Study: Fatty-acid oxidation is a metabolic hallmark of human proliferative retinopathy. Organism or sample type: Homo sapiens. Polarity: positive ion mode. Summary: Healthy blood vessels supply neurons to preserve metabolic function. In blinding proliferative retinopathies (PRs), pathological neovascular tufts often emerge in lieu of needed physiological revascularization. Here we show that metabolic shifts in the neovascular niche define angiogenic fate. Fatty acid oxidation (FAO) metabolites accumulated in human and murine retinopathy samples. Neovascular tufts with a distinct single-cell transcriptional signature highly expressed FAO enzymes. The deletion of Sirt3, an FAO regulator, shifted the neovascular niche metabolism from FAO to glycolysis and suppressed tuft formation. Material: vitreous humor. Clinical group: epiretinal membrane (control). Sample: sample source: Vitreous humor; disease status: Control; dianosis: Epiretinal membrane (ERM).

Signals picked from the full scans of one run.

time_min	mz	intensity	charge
8.38	438.180	5.0e4	-
8.39	285.128	7.9e5	1
8.39	133.074	6.4e5	1
8.39	176.041	6.0e5	1
8.39	263.146	3.4e5	1
8.39	307.110	2.0e5	-
8.39	312.016	8.3e4	-
8.39	171.030	7.4e4	-
8.39	296.000	6.8e4	-
8.39	329.092	5.9e4	-
8.39	416.198	5.8e4	-
8.39	453.343	5.0e4	-
8.40	140.996	4.6e5	-
8.40	125.090	4.5e5	1
8.40	274.018	6.0e4	-
8.40	177.075	4.9e4	-
8.40	537.165	4.7e4	-
8.40	255.984	4.6e4	-
8.41	114.066	5.2e5	1
8.41	248.164	4.0e5	1
8.41	123.080	8.7e4	-
8.41	125.084	7.1e4	-
8.42	176.103	2.4e5	-
8.42	198.085	1.0e5	-
8.42	122.096	7.6e4	-
8.42	159.076	2.9e5	-
8.42	220.067	6.5e4	-
8.43	240.102	1.2e5	-
8.43	143.997	5.7e4	-
8.44	214.084	9.0e4	-
8.45	247.161	5.0e4	-
8.45	429.240	4.6e4	-
8.47	146.980	4.9e5	1
8.47	276.144	1.3e5	-
8.47	129.052	1.2e5	-
8.48	217.107	5.9e5	-
8.48	266.152	7.9e4	-
8.48	98.961	6.0e4	-
8.49	111.080	4.7e4	-
8.49	195.102	1.3e5	-
